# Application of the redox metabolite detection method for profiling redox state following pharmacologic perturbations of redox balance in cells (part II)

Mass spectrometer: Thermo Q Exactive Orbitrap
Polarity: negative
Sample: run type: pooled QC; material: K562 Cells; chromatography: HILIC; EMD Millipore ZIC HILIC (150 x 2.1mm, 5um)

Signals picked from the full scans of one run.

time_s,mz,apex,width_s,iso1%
282,215.995,7.1e6,47,-
282,276.982,5.4e6,8,-
282,232.993,4.8e6,27,-
282,123.986,3.3e6,23,-
282,138.992,3.2e6,13,-
282,258.025,2.0e6,11,-
282,148.994,1.5e6,8,-
284,258.091,2.8e6,10,-
284,185.969,2.7e6,6,-
284,154.963,1.7e6,11,-
284,154.996,1.6e6,11,-
284,229.135,1.4e6,8,-
285,307.113,1.3e7,12,-
285,228.127,7.7e6,11,17
286,506.949,1.3e6,5,-
286,243.081,1.1e6,5,-
288,164.072,3.2e7,13,10
288,167.005,2.5e6,15,-
288,308.116,2.2e6,11,-
288,174.099,1.9e6,8,-
288,342.097,1.2e6,8,-
290,110.958,3.4e6,11,-
290,130.051,1.7e6,11,-
293,812.924,3.1e6,38,-
293,494.891,1.2e6,16,-
295,561.992,2.6e6,12,17
295,166.018,2.0e6,11,-
295,426.937,1.1e6,22,-
295,181.992,1.1e6,28,-
297,181.051,3.6e6,15,-
297,416.948,1.7e6,24,-
299,167.035,1.7e6,15,-
303,126.986,1.6e6,23,-
303,813.927,1.1e6,28,-
304,272.003,2.9e7,23,-
305,228.013,6.2e7,22,12
305,245.015,8.5e6,27,-
305,94.981,1.5e6,73,-
306,362.994,8.1e7,30,-
306,364.989,3.4e6,31,22
307,198.015,1.5e7,23,14
307,273.006,4.0e6,22,-
307,217.021,2.1e6,28,-
307,364.999,2.0e6,22,-
307,170.020,1.4e6,26,-
307,273.998,1.4e6,18,-
310,275.013,7.3e7,30,12
310,758.971,1.6e7,32,34
310,269.039,3.8e6,20,-
310,319.004,1.7e6,23,-
311,363.997,1.2e7,30,-
314,131.091,2.0e6,6,-
316,89.024,1.5e7,6,-
320,130.087,1.1e8,15,7
320,726.997,8.5e6,23,34
320,129.019,2.1e6,17,-
322,137.105,1.7e6,13,-
325,160.062,1.3e6,24,-
327,89.024,4.2e8,11,-
331,90.028,1.6e7,21,-
331,89.022,2.8e6,19,-
333,221.013,1.2e6,4,-
335,89.024,4.6e8,11,-
335,87.009,1.2e6,30,-
337,91.029,3.2e6,28,-
337,89.022,2.5e6,11,-
340,89.024,4.3e8,15,-
340,166.055,1.3e6,81,-
342,187.042,1.5e7,24,7
342,186.046,3.6e6,24,-
342,89.027,3.1e6,19,-
348,130.087,7.6e7,17,7
348,128.035,2.2e6,21,-
352,89.025,1.8e8,13,-
364,347.026,1.5e6,16,-
365,203.083,8.7e6,19,12
365,148.044,6.0e6,17,5
370,99.009,1.1e6,32,-
376,236.005,1.8e6,17,7
377,254.016,8.6e6,17,7
381,217.083,1.5e6,11,-
383,320.063,1.4e7,6,13
383,302.052,9.4e6,7,12
383,142.999,5.0e6,28,-
383,279.060,4.1e6,9,13
384,257.078,2.8e6,5,10
384,651.092,1.9e6,8,40
384,386.974,1.5e6,9,25
385,128.035,5.6e8,9,6
385,364.992,1.5e8,7,15
385,230.011,6.3e6,6,13
385,153.997,6.0e6,11,6
385,173.009,5.9e6,30,-
385,321.002,3.4e6,7,13
385,752.977,3.3e6,9,40
385,165.997,2.2e6,9,-
385,730.993,2.0e6,9,34
385,150.002,1.8e6,11,-
385,129.032,1.8e6,9,-
385,167.005,1.7e6,11,-
385,150.017,1.6e6,13,8
385,197.031,1.5e6,11,15
386,274.000,2.1e7,6,13
387,123.999,3.4e6,11,7
387,241.021,2.7e6,6,13
387,155.010,1.3e6,9,-
391,146.046,9.7e6,11,6
391,254.016,7.6e6,10,7
391,89.024,6.1e6,33,-
391,236.005,1.8e6,11,7
393,94.981,1.2e6,13,-
396,130.087,1.3e6,26,-
398,189.041,2.4e6,13,7
398,320.063,2.0e6,20,-
400,302.052,1.2e6,20,13
402,243.062,1.5e6,14,10
404,126.905,2.3e6,11,-
415,116.072,1.8e7,15,6
420,151.026,4.9e6,13,5
426,191.020,1.2e7,54,6
426,129.019,1.0e7,87,5
426,333.019,2.7e6,16,15
433,114.056,3.6e7,15,6
437,219.176,1.4e6,218,-
441,348.964,1.7e6,15,-
441,128.035,1.3e6,28,-
443,173.009,2.9e6,56,7
443,261.062,2.6e6,16,11
443,151.061,2.4e6,15,6
443,142.999,1.6e6,22,5
445,383.123,2.1e6,11,20
446,180.067,2.6e7,15,10
446,202.049,1.2e6,19,11
450,105.019,7.2e6,15,3
469,165.020,6.6e6,65,9
469,121.030,2.6e6,48,8
469,94.981,1.5e6,48,-
471,367.106,2.9e6,13,13
472,190.036,1.8e6,35,8
472,113.025,1.4e6,11,7
474,71.014,1.6e6,17,3
474,179.056,1.5e6,20,6
474,87.009,1.1e6,58,-
478,136.033,1.3e6,13,-
479,327.057,4.1e6,13,12
479,323.080,1.5e6,13,10
480,287.052,2.5e6,14,12
482,121.030,2.3e6,30,-
487,167.021,8.3e6,13,5
487,335.050,1.5e6,8,9
487,94.981,1.3e6,26,-
488,355.052,2.8e6,15,14
488,331.054,2.3e6,9,10
488,359.049,1.2e6,10,11
491,163.025,2.9e7,17,6
491,103.004,7.0e6,13,3
491,353.090,1.2e6,11,-
492,485.020,1.5e6,9,14
493,181.072,1.3e7,15,7
493,325.095,1.8e6,11,10
493,245.043,1.7e6,10,5
493,307.048,1.5e6,11,11
495,135.030,4.1e7,15,4
495,279.053,3.0e6,9,10
498,316.991,9.4e7,14,11
498,106.996,2.9e6,13,7
498,184.961,1.5e6,13,-
499,634.992,8.7e6,12,27
500,197.987,7.2e7,17,7
500,153.997,1.0e7,17,6
500,656.974,2.8e6,15,26
500,185.969,2.5e6,17,-
500,320.998,1.5e6,14,8
502,270.946,2.6e6,12,-
502,111.009,2.4e6,11,-
502,229.959,1.7e6,14,-
502,98.967,1.2e6,6,-
503,338.973,1.9e6,19,14
504,129.019,8.1e6,28,-
504,272.944,2.5e6,12,9
506,115.004,2.9e6,6,-
506,87.009,2.3e6,9,-
506,189.004,1.6e6,21,-
508,145.014,1.5e8,11,6
508,208.986,6.9e6,21,6
508,217.048,3.3e6,17,11
508,180.991,1.6e6,11,-
508,92.928,1.1e6,6,-
510,226.997,1.0e8,16,7
510,173.009,1.3e7,19,7
510,142.999,1.1e7,19,5
510,99.009,8.4e6,15,-
510,96.970,8.3e6,19,-
510,190.036,5.2e6,13,6
510,89.024,4.4e6,15,-
510,98.967,3.1e6,9,-
510,206.031,2.6e6,45,-
510,112.988,2.1e6,17,-
510,290.088,1.6e6,9,13
510,275.054,1.2e6,10,11
